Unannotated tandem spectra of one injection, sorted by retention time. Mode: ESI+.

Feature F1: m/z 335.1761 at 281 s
major [15-100%]: 149.0236	215.0261	243.1729	256.9655	271.2076	335.1786. minor [0-15%]: 149.0428	283.1567.

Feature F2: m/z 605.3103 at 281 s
major [15-100%]: 337.1866	605.3030. minor [0-15%]: 300.8712	399.1745	427.7662.

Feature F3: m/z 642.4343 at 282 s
major [15-100%]: 453.1197	509.1845	512.1968	569.2516	621.3116	625.3159	625.4050	642.4296. minor [0-15%]: 119.0841	513.1912.

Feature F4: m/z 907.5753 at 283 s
major [15-100%]: 219.1732	759.4384	889.5901	907.5787. minor [0-15%]: 217.1575	523.2780	622.3113	741.4283	759.4742	798.4994.

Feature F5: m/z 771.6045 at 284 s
major [15-100%]: 184.0730	671.4819. minor [0-15%]: 125.0002	185.0814	612.4699	719.2797	736.5245	753.5145.

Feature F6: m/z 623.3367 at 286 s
major [15-100%]: 454.1215	455.1264	510.1858	511.1877	566.2476	567.2473. minor [0-15%]: 223.0519	224.0543	279.1132	336.1784.

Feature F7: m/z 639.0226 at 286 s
major [15-100%]: 223.0516	279.1138	335.1762	453.1207	509.1827	565.2452	621.3055	622.3126. minor [0-15%]: 271.2050	510.1857.

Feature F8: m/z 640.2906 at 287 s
major [15-100%]: 510.1865	511.1884	567.2504	622.3098	623.3142. minor [0-15%]: 223.0504	454.1254	455.1259	509.1821	566.2479.

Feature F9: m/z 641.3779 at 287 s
major [15-100%]: 512.1910	568.2516	624.3165. minor [0-15%]: 337.1832	455.1260	456.1310	510.1869	511.1905	567.2529	623.3130.

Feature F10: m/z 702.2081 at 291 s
major [15-100%]: 223.0621	281.0512	341.0183	355.0683	371.1005	429.0878	445.1168	702.2079. minor [0-15%]: 266.9962	667.1742.

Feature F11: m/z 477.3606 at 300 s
major [15-100%]: 59.0617	363.2974	417.1557	417.3359	460.2601. minor [0-15%]: 149.0212	167.0359	184.0752	391.2944	460.3077.

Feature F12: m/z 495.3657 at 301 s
major [15-100%]: 153.0553	419.3519	495.3634. minor [0-15%]: 59.0644	125.0606	139.0759	169.0478	216.9498	374.9411	413.2649.

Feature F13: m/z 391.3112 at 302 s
major [15-100%]: 149.0234. minor [0-15%]: 71.0872	113.1334	167.0336	279.1589.

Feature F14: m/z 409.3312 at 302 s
major [15-100%]: 149.0234	150.0264	392.2853. minor [0-15%]: 71.0866	167.0385	184.0714	271.9389	279.1614	280.1691	409.3292.

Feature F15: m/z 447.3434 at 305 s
major [15-100%]: 428.3900	429.3907. minor [0-15%]: 176.1121	202.1287	203.1281	204.1411	414.3682.

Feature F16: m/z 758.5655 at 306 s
major [15-100%]: 698.5273	758.5569. minor [0-15%]: 184.0736	367.2568	514.4552	515.4564	638.4604	639.4539	697.4948	698.4842.

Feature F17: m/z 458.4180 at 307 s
major [15-100%]: 458.4215. minor [0-15%]: 98.0984	114.0941	138.1296	156.1368	174.1491	325.3126	332.1704	349.1621	440.3998.

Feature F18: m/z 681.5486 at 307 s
major [15-100%]: 498.4846	622.4722	681.5490. minor [0-15%]: 331.1274	377.0961	387.1920	433.1558	468.4765	583.2521	639.3245.

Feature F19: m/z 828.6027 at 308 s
major [15-100%]: 184.0727	810.5945	828.5945. minor [0-15%]: 185.0752	551.4919.

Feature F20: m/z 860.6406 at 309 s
major [15-100%]: 184.0711	784.5853	800.5833	802.5844	860.6479. minor [0-15%]: 694.5117	782.5853	798.4715	842.5966	843.5671.

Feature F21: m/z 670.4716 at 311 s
major [15-100%]: 119.0860	239.2362	385.2946	501.3553	519.3651	653.4384	670.4666. minor [0-15%]: 135.0788	184.0770	279.0904.

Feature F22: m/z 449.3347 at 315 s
major [15-100%]: 59.0638	419.2356	449.3299. minor [0-15%]: 184.0723	389.2303.

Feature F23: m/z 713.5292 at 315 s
major [15-100%]: 184.0730	540.4703	541.4793	664.4664	665.4585	701.5551	702.5652	703.5547. minor [0-15%]: 518.4877	542.4781.

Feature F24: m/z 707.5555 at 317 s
major [15-100%]: 524.5004	648.4913	707.5601. minor [0-15%]: 184.0709	280.2685	494.4889	500.4776	506.4881	648.5348.

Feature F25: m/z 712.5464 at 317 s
major [15-100%]: 184.0726	540.4691	664.4668	701.5533	712.5385. minor [0-15%]: 330.0276	500.4845	518.4779	518.4972	540.5002.

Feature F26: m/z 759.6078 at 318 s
major [15-100%]: 184.0730	701.5543.

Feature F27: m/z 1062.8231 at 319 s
major [15-100%]: 701.5534	723.5368	1062.8162. minor [0-15%]: 184.0734	540.4694	664.4624	712.5401	715.5848	1059.3335.

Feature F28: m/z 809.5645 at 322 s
major [15-100%]: 184.0728	623.5004. minor [0-15%]: 650.5118	756.5824	791.5529	792.5093	792.5432	800.5685	801.5770	807.0498.

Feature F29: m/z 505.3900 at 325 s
major [15-100%]: 167.0712	445.3621	505.3895. minor [0-15%]: 191.1069	205.1230	209.0831	415.3546	427.3488	445.3864	487.3919.

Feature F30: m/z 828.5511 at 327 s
major [15-100%]: 184.0732	810.5917	828.5609. minor [0-15%]: 185.0767	769.4618	809.5929.

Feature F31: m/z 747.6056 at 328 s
major [15-100%]: 184.0728	689.5527	747.6002. minor [0-15%]: 185.0749	575.5007	694.5300	707.4362	729.5092.

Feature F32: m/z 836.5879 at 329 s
major [15-100%]: 184.0703	778.5366. minor [0-15%]: 493.3833	512.5033	565.4227	651.5455	776.5806	783.5497	818.5983	819.5821.

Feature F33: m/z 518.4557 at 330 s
major [15-100%]: 88.1143	421.3369	431.3546	518.4529. minor [0-15%]: 458.2771	501.3473.

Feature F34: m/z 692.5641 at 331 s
major [15-100%]: 184.0725	692.5607. minor [0-15%]: 125.0000	185.0764	186.0764	187.0816.

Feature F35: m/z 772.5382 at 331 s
major [15-100%]: 772.5446. minor [0-15%]: 184.0725	496.3416	548.9177	559.3128	653.4585	711.5457	712.5466.

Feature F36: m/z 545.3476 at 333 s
major [15-100%]: 485.3393	527.3313	545.3450. minor [0-15%]: 98.9760	263.0558	499.3254	509.3472	527.3695.

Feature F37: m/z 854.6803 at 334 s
major [15-100%]: 149.0234	391.2825	429.3711. minor [0-15%]: 167.0340	261.1472	279.1585	408.3076	810.4935	836.6005	854.6729.

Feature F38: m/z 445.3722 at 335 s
major [15-100%]: 400.3548	428.3540	445.3753. minor [0-15%]: 185.1180	232.1366	426.9710.

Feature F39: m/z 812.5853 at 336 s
major [15-100%]: 184.0727	754.5330	812.5793. minor [0-15%]: 467.3600	626.5165	627.5098	752.5091	777.5734	794.6022	795.5830.

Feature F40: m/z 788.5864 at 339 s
major [15-100%]: 184.0724	730.5321. minor [0-15%]: 770.5774.

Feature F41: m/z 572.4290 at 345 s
major [15-100%]: 572.4243. minor [0-15%]: 165.0926	429.3690	429.3801	447.3826	526.4277.

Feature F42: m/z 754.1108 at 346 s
major [15-100%]: 184.0738	666.4901	667.4797	703.5720	704.5673	705.5802	725.5498	726.5512	727.5477. minor [0-15%]: 524.3201.

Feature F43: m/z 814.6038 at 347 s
major [15-100%]: 184.0730	756.5488	780.5472	814.6088. minor [0-15%]: 631.4525	755.4532	781.5320	781.5530.

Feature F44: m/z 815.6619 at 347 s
major [15-100%]: 184.0730	757.5493. minor [0-15%]: 185.0770	632.4771	756.4648	756.5478	780.5421	781.5620	782.5463	797.6460.

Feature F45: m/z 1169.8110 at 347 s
major [15-100%]: 744.5384	756.5362	757.5489	778.5283	779.5331	780.5434	781.5456	802.5209	803.5322	1169.8033.

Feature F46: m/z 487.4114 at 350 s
major [15-100%]: 151.0779	165.0923	175.0737	179.0672	203.1094	205.1176	217.1256	399.3202	427.3639. minor [0-15%]: 171.1132.

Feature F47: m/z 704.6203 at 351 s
major [15-100%]: 184.0735	185.0762. minor [0-15%]: 86.0981	125.0003	686.5630	702.3111.

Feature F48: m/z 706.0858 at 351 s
major [15-100%]: 184.0734	185.0761. minor [0-15%]: 125.0007	186.0774	687.5698.

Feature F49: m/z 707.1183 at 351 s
major [15-100%]: 184.0735	185.0759	186.0780. minor [0-15%]: 86.0974	124.9995	187.0805	688.5632.

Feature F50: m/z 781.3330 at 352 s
major [15-100%]: 184.0737. minor [0-15%]: 86.0987	125.0003	185.0767.

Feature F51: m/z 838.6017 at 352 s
major [15-100%]: 780.5483	838.5933. minor [0-15%]: 184.0732	653.5540.

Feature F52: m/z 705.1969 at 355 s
major [15-100%]: 184.0738	185.0766. minor [0-15%]: 86.0982	125.0003	686.5641.

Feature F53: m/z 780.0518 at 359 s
major [15-100%]: 184.0732	720.4696. minor [0-15%]: 185.0832	596.4799	720.4412	730.5993	744.5787	751.5644	752.5660	757.5512.

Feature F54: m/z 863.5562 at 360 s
major [15-100%]: 603.5309	803.5173	845.5892	863.5480. minor [0-15%]: 184.0732	265.2716	521.5440	846.5776	846.6146.

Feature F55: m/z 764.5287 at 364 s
major [15-100%]: 184.0729	623.4987. minor [0-15%]: 337.2720	339.2892	524.3195	579.5284	762.0742.

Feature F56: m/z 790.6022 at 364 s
major [15-100%]: 184.0725	369.3506	404.3867	732.5508. minor [0-15%]: 604.5285	649.5037	649.5255	756.5426	757.5586	773.5350.

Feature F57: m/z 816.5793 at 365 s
major [15-100%]: 184.0728	806.5643	807.5681	808.5712	809.5787	816.5800. minor [0-15%]: 185.0758	627.5342	633.4821	757.4844.

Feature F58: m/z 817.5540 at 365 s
major [15-100%]: 184.0724	645.4863	769.4694	806.5679	807.5620	808.5717	809.5768	810.5815. minor [0-15%]: 550.3232	550.3434.

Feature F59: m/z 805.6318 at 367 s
major [15-100%]: 184.0732. minor [0-15%]: 622.4828	745.4510	746.4571	769.4817	770.5612	782.5557	782.5875	784.5906	787.6238.

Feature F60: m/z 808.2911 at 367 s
major [15-100%]: 184.0735	185.0765. minor [0-15%]: 86.0977	125.0002	804.9815	806.5637.

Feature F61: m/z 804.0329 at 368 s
major [15-100%]: 184.0736	782.5656	783.5689	784.5756. minor [0-15%]: 185.0764.

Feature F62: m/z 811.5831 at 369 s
major [15-100%]: 811.5827. minor [0-15%]: 184.0734	185.0761	186.0786	187.0836	628.5074	782.5640	806.5566	807.5556	809.5943.

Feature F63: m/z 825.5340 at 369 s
major [15-100%]: 550.3317	825.5416. minor [0-15%]: 184.0718	478.3283	623.5046	785.4559	806.5563	807.5723	808.5796	809.5717.

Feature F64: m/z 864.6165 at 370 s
major [15-100%]: 806.5634. minor [0-15%]: 184.0733	864.6167.

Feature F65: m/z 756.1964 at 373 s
major [15-100%]: 184.0723.

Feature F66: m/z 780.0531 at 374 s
major [15-100%]: 184.0728	758.5617	759.5676	760.5711. minor [0-15%]: 185.0762.

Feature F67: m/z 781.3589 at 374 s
major [15-100%]: 184.0721	185.0762	758.5624	759.5637	760.5721	761.5721	762.5800. minor [0-15%]: 186.0759	597.4587	721.4938.

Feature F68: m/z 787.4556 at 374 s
major [15-100%]: 184.0726	185.0734	186.0788	758.5767	782.5594. minor [0-15%]: 124.9983	187.0802.

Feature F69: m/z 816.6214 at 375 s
major [15-100%]: 184.0732	758.5638	782.5614. minor [0-15%]: 783.5504	783.5746	809.5768.

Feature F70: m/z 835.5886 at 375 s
major [15-100%]: 184.0722	835.5910. minor [0-15%]: 185.0742	186.0752	187.0806.

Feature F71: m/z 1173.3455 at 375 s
major [15-100%]: 758.5673	782.5620	1173.3488. minor [0-15%]: 184.0729	759.5710	780.5481	804.5462	805.5497	806.5755	830.5650.

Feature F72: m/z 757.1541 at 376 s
major [15-100%]: 184.0741. minor [0-15%]: 124.9975	166.0597	185.0738.

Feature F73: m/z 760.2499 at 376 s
major [15-100%]: 184.0732	185.0762. minor [0-15%]: 86.0981	124.9999.

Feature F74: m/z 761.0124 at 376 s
major [15-100%]: 184.0732	185.0759	186.0775. minor [0-15%]: 86.0977	124.9999	758.1308.

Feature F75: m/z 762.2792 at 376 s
major [15-100%]: 184.0728	185.0760	186.0780. minor [0-15%]: 86.0967	124.9994	187.0794	758.5734	759.1150	759.5752	760.5762.

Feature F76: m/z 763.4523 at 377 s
major [15-100%]: 184.0748	185.0741	186.0780	760.5704. minor [0-15%]: 86.0966	187.0894	188.0878.

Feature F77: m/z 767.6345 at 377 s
major [15-100%]: 184.0727	758.5641	759.5674. minor [0-15%]: 626.5066.

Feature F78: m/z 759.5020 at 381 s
major [15-100%]: 184.0734	185.0760. minor [0-15%]: 124.9997	757.1215.

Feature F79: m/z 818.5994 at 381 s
major [15-100%]: 184.0731	784.5749	808.5806	809.5810	810.5816	818.5905. minor [0-15%]: 760.5729	785.5780	786.5709	811.5841.

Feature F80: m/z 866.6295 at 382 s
major [15-100%]: 808.5731	866.6260. minor [0-15%]: 184.0718.

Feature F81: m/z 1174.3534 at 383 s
major [15-100%]: 746.5626	758.5623	782.5558	784.5816	806.5582	808.5812. minor [0-15%]: 184.0736	747.5574	780.5365	1174.3508.

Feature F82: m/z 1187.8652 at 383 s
major [15-100%]: 184.0728	747.5641	758.5588	759.5654	782.5659	784.5763	785.5833	806.5591	808.5787	809.5822.

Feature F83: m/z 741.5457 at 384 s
major [15-100%]: 600.5040. minor [0-15%]: 313.2743	314.2755	599.5002.

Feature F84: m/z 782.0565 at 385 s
major [15-100%]: 184.0730. minor [0-15%]: 125.0013	185.0743	579.5317	722.4781	758.5384	758.5676	759.5694	760.5720	761.5699.

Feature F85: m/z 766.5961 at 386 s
major [15-100%]: 184.0732	625.5142. minor [0-15%]: 339.2878	581.5388.

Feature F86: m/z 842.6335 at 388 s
major [15-100%]: 784.5789	842.6275. minor [0-15%]: 184.0732.

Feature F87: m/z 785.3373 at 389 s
major [15-100%]: 184.0730. minor [0-15%]: 86.0978	124.9999	185.0754.

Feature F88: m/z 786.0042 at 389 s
major [15-100%]: 184.0730	185.0758. minor [0-15%]: 86.0980	124.9999	783.0623.

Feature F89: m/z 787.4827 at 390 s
major [15-100%]: 184.0730	185.0760	772.5795	784.5802. minor [0-15%]: 124.9994	186.0769	773.5874	785.5869.

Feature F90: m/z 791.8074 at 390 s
major [15-100%]: 184.0724	606.5507	650.5193. minor [0-15%]: 185.0756	605.5461	649.5125	731.6043	772.5806	774.5805	782.5598.

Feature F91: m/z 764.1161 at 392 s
major [15-100%]: 184.0742	579.5316	742.5598. minor [0-15%]: 185.0763	340.2835	694.5040	735.5798	743.5726	755.5061	755.5807.

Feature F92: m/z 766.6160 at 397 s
major [15-100%]: 184.0730	625.5150. minor [0-15%]: 339.2877	341.3037	526.3267	764.1113.

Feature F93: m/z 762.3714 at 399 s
major [15-100%]: 184.0731	185.0760. minor [0-15%]: 86.0978	124.9996	186.0769.

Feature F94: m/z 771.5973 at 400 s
major [15-100%]: 184.0725	760.5795	771.5960. minor [0-15%]: 185.0762	186.0777	723.4886	761.5887	762.5887	763.5869	764.5956.

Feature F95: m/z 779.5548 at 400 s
major [15-100%]: 779.5535. minor [0-15%]: 184.0717	478.3202	504.3431	577.5144	596.5388	638.5183	651.4357	760.5719	761.5663.

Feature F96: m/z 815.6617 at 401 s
major [15-100%]: 184.0718	579.5344	630.5522	757.6069	760.5720	798.6052. minor [0-15%]: 759.5903	761.6122	762.5767	797.6193.

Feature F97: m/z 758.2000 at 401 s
major [15-100%]: 184.0732. minor [0-15%]: 125.0001	739.6119.

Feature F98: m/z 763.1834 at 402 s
major [15-100%]: 184.0731	185.0762. minor [0-15%]: 124.9997	186.0771	760.1406.

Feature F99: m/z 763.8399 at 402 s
major [15-100%]: 184.0731	185.0760	186.0775. minor [0-15%]: 124.9997	187.0805	761.1440.

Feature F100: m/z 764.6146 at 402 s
major [15-100%]: 184.0727	185.0754	186.0773	579.5314. minor [0-15%]: 125.0005	187.0808	623.4921	761.5885	762.1168.

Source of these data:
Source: Homo sapiens
Time: visit 1
Clinical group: metabolic syndrome
Material: plasma
Title: Metabolomics Workbench ST000663 - GNPS - Metabolic Syndrome Plasma Lipidomics
